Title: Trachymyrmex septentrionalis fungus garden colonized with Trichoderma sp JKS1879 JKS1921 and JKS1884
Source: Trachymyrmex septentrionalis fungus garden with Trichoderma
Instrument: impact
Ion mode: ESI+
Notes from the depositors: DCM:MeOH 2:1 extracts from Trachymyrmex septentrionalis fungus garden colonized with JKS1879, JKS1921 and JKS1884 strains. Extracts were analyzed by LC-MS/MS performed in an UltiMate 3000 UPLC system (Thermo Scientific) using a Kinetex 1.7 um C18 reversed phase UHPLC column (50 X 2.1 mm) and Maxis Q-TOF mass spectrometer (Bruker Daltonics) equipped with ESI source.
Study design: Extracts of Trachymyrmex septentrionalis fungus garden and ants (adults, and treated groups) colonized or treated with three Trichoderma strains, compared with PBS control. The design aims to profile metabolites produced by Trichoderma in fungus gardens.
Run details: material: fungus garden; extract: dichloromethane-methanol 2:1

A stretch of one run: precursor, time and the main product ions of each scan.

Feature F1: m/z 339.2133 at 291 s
High, 50-100%: 339.215, 307.189. Mid, 15-50%: 308.191. Low, 0-15%: 165.052.

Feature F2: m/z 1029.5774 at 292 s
High, 50-100%: 1029.575. Low, 0-15%: 1027.571, 1016.569, 1015.587, 1015.538, 728.431, 727.384, 726.414, 686.434, 547.292, 527.335, 527.284, 527.203, 511.310, 511.269, 510.269, 497.318, 481.342, 480.315, 461.186, 455.301, 446.215, 445.212, 429.205, 420.196, 395.264, 360.153, 335.269, 299.172, 293.139, 286.121, 283.190, 283.167, 282.186, 229.143, 204.087.

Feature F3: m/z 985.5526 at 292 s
High, 50-100%: 985.548, 510.263, 445.205, 367.233, 360.154, 282.183. Mid, 15-50%: 811.434, 452.285, 446.205, 413.217, 368.237, 283.189. Low, 0-15%: 983.534, 896.482, 812.438, 779.443, 726.387, 539.350, 515.312, 511.268, 497.327, 497.288, 483.305, 427.193, 420.197, 417.216, 374.211, 361.157, 332.120, 296.197, 286.126, 204.092, 202.050, 191.082, 174.058, 159.091.

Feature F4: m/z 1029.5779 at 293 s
High, 50-100%: 1029.580. Low, 0-15%: 873.476, 845.491, 726.413, 712.408, 627.299, 601.371, 589.364, 551.300, 539.299, 512.296, 511.259, 510.288, 510.258, 503.322, 499.371, 481.322, 480.316, 461.226, 447.207, 446.219, 445.206, 421.201, 396.270, 395.255, 374.198, 360.149, 352.270, 325.182, 287.128, 283.188, 282.184, 258.125, 245.155, 184.074, 175.090.

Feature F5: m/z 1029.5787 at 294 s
High, 50-100%: 1029.578. Low, 0-15%: 1027.586, 967.532, 902.524, 844.440, 732.371, 698.383, 603.373, 601.369, 552.329, 543.196, 532.285, 531.255, 525.273, 515.306, 514.268, 512.187, 510.270, 499.276, 481.302, 480.313, 462.213, 461.205, 447.215, 446.206, 413.212, 396.266, 395.258, 376.159, 367.238, 361.155, 360.164, 311.170, 282.181, 184.075, 147.044.

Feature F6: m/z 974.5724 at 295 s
High, 50-100%: 974.570. Low, 0-15%: 878.520, 876.506, 875.497, 848.511, 847.497, 793.455, 791.441, 790.448, 789.466, 694.386, 601.354, 531.248, 523.272, 499.280, 497.246, 469.281, 467.237, 466.302, 466.219, 414.204, 413.219, 395.258, 385.228, 381.251, 374.201, 346.208, 329.168, 328.164, 296.202, 282.179, 263.163, 245.123, 187.114, 184.074, 159.099.

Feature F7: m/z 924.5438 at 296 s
High, 50-100%: 374.205, 367.234, 282.181. Mid, 15-50%: 922.016, 825.491, 740.432, 655.380, 452.285, 395.265, 385.190, 375.211, 368.235, 289.154, 283.183. Low, 0-15%: 826.491, 741.438, 666.362, 656.390, 570.330, 567.286, 480.318, 471.258, 453.287, 445.207, 427.194, 396.266, 393.216, 360.153, 346.208, 286.119, 258.122, 201.066, 197.129, 191.083, 175.088, 120.085.

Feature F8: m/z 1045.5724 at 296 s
High, 50-100%: 1045.565. Mid, 15-50%: 1028.565, 1027.564, 740.428, 374.209, 282.182. Low, 0-15%: 1030.556, 1029.581, 887.476, 886.468, 883.488, 882.516, 839.507, 742.452, 741.441, 713.432, 712.406, 656.376, 655.415, 648.389, 616.387, 602.365, 601.357, 599.354, 560.346, 558.329, 531.353, 531.327, 531.291, 530.322, 488.298, 469.301, 467.312, 466.305, 381.249, 375.213.

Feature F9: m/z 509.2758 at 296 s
High, 50-100%: 282.178, 247.145, 219.150, 171.153, 136.080. Mid, 15-50%: 507.283, 335.260, 286.121, 283.145, 281.171, 263.163, 258.121, 241.100, 235.148, 211.145, 201.065, 199.146, 197.132, 191.083, 175.088, 174.073, 173.072, 151.078, 123.085, 120.085, 114.095. Low, 0-15%: 311.136, 242.134, 238.184, 170.144, 169.135, 163.116, 149.062, 148.047, 146.063, 100.082.

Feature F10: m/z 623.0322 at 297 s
High, 50-100%: 623.034, 540.007. Mid, 15-50%: 558.018, 477.989, 475.993, 455.987, 393.971. Low, 0-15%: 541.010, 457.986, 415.972, 413.976, 373.963, 353.958, 351.961, 331.954, 289.943, 287.948.

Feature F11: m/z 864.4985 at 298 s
High, 50-100%: 413.217, 367.232, 328.166, 282.180. Mid, 15-50%: 414.219, 329.168, 197.131, 159.095. Low, 0-15%: 779.442, 694.395, 609.344, 454.299, 452.284, 395.262, 385.223, 385.188, 374.202, 368.234, 346.214, 296.160, 289.154, 283.185, 187.088, 169.136, 160.099.

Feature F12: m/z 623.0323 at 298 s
High, 50-100%: 623.033, 540.007. Mid, 15-50%: 558.016, 477.989, 475.993, 455.987, 393.969. Low, 0-15%: 541.008, 478.990, 457.982, 415.972, 413.976, 395.967, 373.964, 351.958, 333.950, 331.953, 290.926, 289.943, 287.946, 269.938.

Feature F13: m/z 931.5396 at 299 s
High, 50-100%: 931.537, 929.529, 928.531. Mid, 15-50%: 374.207, 282.179. Low, 0-15%: 928.419, 847.471, 740.428, 516.300, 510.272, 414.214, 413.213, 407.239, 396.270, 395.269, 368.232, 367.239, 367.208, 346.212, 344.280, 307.191, 289.157, 197.130, 184.071.

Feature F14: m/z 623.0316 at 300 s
High, 50-100%: 623.030, 540.005. Mid, 15-50%: 558.016, 477.987, 475.991, 455.987, 393.968. Low, 0-15%: 559.019, 541.009, 478.988, 457.984, 415.971, 413.977, 395.964, 373.961, 353.954, 351.958, 331.953, 289.943.

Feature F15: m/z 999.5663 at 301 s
High, 50-100%: 999.573. Mid, 15-50%: 445.209. Low, 0-15%: 911.520, 910.503, 826.461, 825.455, 727.387, 726.382, 567.284, 553.370, 480.318, 467.305, 466.303, 447.210, 446.209, 429.207, 427.198, 417.217, 414.219, 413.216, 395.261, 382.249, 381.249, 361.159, 360.156, 353.258, 344.161, 328.163, 296.202, 286.120, 283.188, 282.182, 258.126, 197.132, 191.083, 175.088.

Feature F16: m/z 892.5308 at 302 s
High, 50-100%: 892.529, 413.216, 328.165. Mid, 15-50%: 889.516, 480.313, 414.221, 395.263, 282.181, 159.095. Low, 0-15%: 890.514, 695.398, 694.392, 510.277, 481.320, 415.222, 396.271, 385.221, 375.210, 367.269, 329.168, 296.158, 283.183, 197.128, 187.086, 184.078, 169.136, 160.098.

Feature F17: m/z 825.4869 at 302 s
High, 50-100%: 374.207, 367.233, 289.154, 282.180. Mid, 15-50%: 655.380, 375.209, 197.130, 120.084. Low, 0-15%: 741.431, 740.432, 656.382, 570.329, 471.262, 454.300, 452.284, 368.237, 346.211, 290.156, 283.184.

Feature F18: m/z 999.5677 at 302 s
High, 50-100%: 999.569. Low, 0-15%: 910.510, 825.441, 727.372, 726.372, 711.396, 710.391, 567.287, 554.384, 553.365, 496.311, 480.320, 466.303, 446.209, 445.208, 429.219, 417.211, 414.217, 413.220, 411.255, 395.267, 383.257, 382.252, 381.249, 361.165, 360.153, 344.160, 329.169, 328.163, 286.118, 283.186, 282.184, 258.124, 197.128, 191.085, 169.138.

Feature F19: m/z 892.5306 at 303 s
High, 50-100%: 892.530, 413.216. Mid, 15-50%: 890.521, 889.518, 480.317, 414.220, 395.263, 328.165, 282.180, 159.094. Low, 0-15%: 694.387, 609.341, 481.322, 427.235, 396.271, 385.222, 367.264, 329.167, 283.186, 272.140, 197.128, 187.090, 184.073.

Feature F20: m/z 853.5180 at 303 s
High, 50-100%: 374.207, 282.181. Mid, 15-50%: 655.384, 480.316, 395.263, 375.209, 346.213, 289.154, 197.130. Low, 0-15%: 768.465, 656.385, 570.328, 481.319, 471.267, 396.265, 367.270, 290.158, 283.181, 169.137, 120.084.

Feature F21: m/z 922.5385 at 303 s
High, 50-100%: 865.500, 864.496. Mid, 15-50%: 866.503, 296.195, 282.182. Low, 0-15%: 922.525, 494.338, 482.335, 480.313, 429.211, 409.283, 395.270, 374.202, 360.150, 346.173, 344.161, 328.165, 283.187, 258.124, 184.076, 175.088.

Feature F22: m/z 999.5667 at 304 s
High, 50-100%: 999.568. Low, 0-15%: 900.497, 879.523, 767.444, 766.447, 711.389, 710.414, 709.417, 639.384, 638.389, 610.395, 540.320, 539.322, 498.318, 497.322, 482.297, 480.315, 469.180, 466.303, 445.204, 429.209, 425.276, 417.210, 413.214, 396.274, 395.266, 381.250, 360.154, 354.239, 332.164, 328.167, 326.244, 285.156, 283.180, 282.180, 174.052.

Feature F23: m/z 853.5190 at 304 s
High, 50-100%: 374.205, 282.181. Mid, 15-50%: 655.380, 480.320, 395.264, 375.207, 289.154. Low, 0-15%: 768.463, 656.385, 570.328, 471.261, 396.261, 367.269, 347.218, 346.214, 296.191, 290.156, 283.186, 197.130, 169.135, 120.085.

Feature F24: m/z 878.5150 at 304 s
High, 50-100%: 413.217, 381.248, 328.164. Mid, 15-50%: 466.299, 414.219, 282.182, 159.094. Low, 0-15%: 695.399, 694.393, 510.275, 467.306, 386.227, 385.222, 382.252, 353.252, 329.165, 296.161, 283.188, 197.128, 187.088, 169.134.

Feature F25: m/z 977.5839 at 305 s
High, 50-100%: 413.216. Mid, 15-50%: 878.517, 694.390, 466.299, 414.218, 381.247, 328.164, 282.180. Low, 0-15%: 879.519, 794.465, 793.457, 695.394, 609.334, 467.304, 385.220, 382.252, 329.168, 296.158, 283.185, 197.129, 159.093.

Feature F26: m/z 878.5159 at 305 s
High, 50-100%: 413.218, 328.164, 282.181. Mid, 15-50%: 694.397, 466.301, 414.220, 381.249, 329.170, 159.094. Low, 0-15%: 510.276, 467.308, 385.226, 382.251, 353.258, 296.160, 283.184, 272.136, 197.132, 187.089, 160.100.

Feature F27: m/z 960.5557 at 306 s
High, 50-100%: 960.553. Low, 0-15%: 861.511, 833.487, 802.457, 784.460, 724.393, 672.372, 671.370, 656.390, 655.388, 587.350, 570.325, 497.317, 481.320, 480.326, 469.173, 426.238, 417.207, 413.214, 411.257, 396.261, 395.260, 391.204, 390.203, 382.254, 381.249, 376.208, 375.211, 374.209, 346.216, 341.183, 298.178, 289.160, 283.185, 282.180, 197.129.

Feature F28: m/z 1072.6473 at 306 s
High, 50-100%: 751.473, 666.418, 567.348, 453.306, 368.254. Mid, 15-50%: 921.581, 808.493, 752.475, 667.419, 620.344, 568.353, 510.328, 454.309, 407.232. Low, 0-15%: 1072.651, 922.580, 862.495, 861.492, 809.497, 753.473, 705.399, 621.348, 563.323, 540.312, 511.331, 506.300, 469.275, 408.232, 384.224, 369.258, 340.259, 322.180, 299.170, 269.187, 265.159, 152.076.

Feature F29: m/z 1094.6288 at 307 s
High, 50-100%: 1094.630. Low, 0-15%: 1092.611, 1091.615, 1032.631, 1031.631, 1030.630, 855.526, 854.526, 853.521, 769.480, 768.462, 668.373, 657.388, 656.390, 655.383, 622.031, 583.319, 570.327, 524.285, 512.285, 481.316, 480.314, 428.236, 427.231, 424.256, 396.266, 395.265, 375.212, 374.206, 346.212, 343.187, 342.176, 289.149, 283.177, 282.180, 197.128.

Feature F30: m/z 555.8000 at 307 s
High, 50-100%: 555.802, 523.799. Mid, 15-50%: 524.803, 524.302, 514.797, 513.282, 466.268, 337.276, 269.188, 184.074. Low, 0-15%: 553.367, 553.264, 547.296, 546.790, 527.300, 526.803, 515.294, 469.282, 467.272, 466.768, 460.244, 447.280, 381.238, 368.251, 338.278, 289.151, 282.174, 263.166, 229.146, 213.164, 212.170, 197.123, 184.170, 183.150, 159.095, 151.082.

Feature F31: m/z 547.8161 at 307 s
High, 50-100%: 269.188, 212.165. Mid, 15-50%: 368.253, 340.258, 270.188, 184.170, 152.075. Low, 0-15%: 547.814, 545.341, 521.308, 509.290, 463.260, 453.307, 441.287, 395.262, 369.258, 351.183, 341.263, 328.198, 322.179, 299.158, 284.146, 283.187, 282.182, 266.165, 265.156, 242.148, 235.092, 213.169, 197.131, 185.130, 159.096, 137.101, 129.105, 120.086, 109.107.

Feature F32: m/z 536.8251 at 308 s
High, 50-100%: 269.187, 212.165. Mid, 15-50%: 368.255, 356.192, 340.258, 322.182, 299.171, 265.158, 184.172, 152.077. Low, 0-15%: 520.337, 469.273, 453.305, 441.272, 407.237, 384.224, 370.207, 369.258, 367.234, 341.257, 328.194, 282.181, 271.179, 271.142, 270.188, 257.125, 242.149, 214.119, 213.170, 201.157, 200.104, 185.173, 184.074, 154.070, 129.108.

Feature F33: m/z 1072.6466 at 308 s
High, 50-100%: 751.476, 453.307. Mid, 15-50%: 808.489, 752.473, 667.427, 666.418, 620.344, 568.349, 567.351, 454.310, 407.230, 368.253. Low, 0-15%: 1072.644, 922.586, 921.582, 861.489, 809.494, 753.476, 705.395, 638.424, 621.338, 563.320, 540.314, 510.340, 469.275, 384.226, 374.204, 369.258, 340.256, 323.187, 322.177, 299.169, 269.185, 265.157, 212.163, 152.077.

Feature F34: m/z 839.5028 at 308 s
High, 50-100%: 374.206, 282.180. Mid, 15-50%: 655.380, 466.302, 381.250, 375.214, 289.155. Low, 0-15%: 656.386, 570.335, 471.263, 382.253, 376.209, 353.252, 347.216, 346.211, 296.197, 290.157, 283.182, 197.131, 169.136, 120.085.

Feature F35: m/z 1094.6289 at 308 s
High, 50-100%: 1094.628. Mid, 15-50%: 427.230, 374.205, 342.181. Low, 0-15%: 1092.629, 1091.606, 1032.627, 1030.641, 853.522, 769.478, 669.387, 656.390, 655.375, 622.032, 620.348, 619.360, 601.339, 584.333, 583.317, 514.282, 513.288, 512.288, 481.323, 480.311, 453.182, 428.232, 424.252, 395.265, 376.203, 375.204, 343.189, 339.190, 321.171, 282.186, 268.159, 159.097.

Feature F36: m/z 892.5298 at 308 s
High, 50-100%: 413.217, 328.165. Mid, 15-50%: 694.391, 480.318, 414.221, 395.265, 282.181, 159.093. Low, 0-15%: 892.523, 695.396, 510.269, 481.320, 396.270, 385.220, 367.268, 329.167, 296.161, 283.183, 197.130, 187.088.

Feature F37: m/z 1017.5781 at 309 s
High, 50-100%: 1017.578. Mid, 15-50%: 1015.592, 1014.585, 1013.582. Low, 0-15%: 282.181.

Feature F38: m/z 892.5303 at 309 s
High, 50-100%: 413.218, 328.165. Mid, 15-50%: 480.319, 414.222, 395.265, 282.181, 159.094. Low, 0-15%: 695.395, 694.393, 510.272, 481.318, 396.268, 385.223, 367.271, 329.168, 283.185, 197.130, 187.088, 160.099.

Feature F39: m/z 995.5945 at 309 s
High, 50-100%: 480.318, 429.213, 413.217, 395.264, 282.181. Mid, 15-50%: 908.527, 710.387, 694.393, 567.388, 481.322, 430.216, 414.221, 396.269, 344.160, 328.165, 296.159, 283.185, 175.089. Low, 0-15%: 909.530, 893.534, 892.533, 824.478, 823.474, 807.474, 711.393, 695.395, 568.390, 482.319, 411.202, 401.220, 367.269, 345.159, 329.170, 270.126, 197.131, 159.095.

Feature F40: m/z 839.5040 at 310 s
High, 50-100%: 381.249, 374.207, 282.181. Mid, 15-50%: 655.384, 466.301, 375.209, 289.155, 197.129, 120.085. Low, 0-15%: 754.449, 656.388, 570.331, 471.257, 467.305, 382.251, 353.257, 347.217, 346.215, 290.159, 283.184, 169.136.
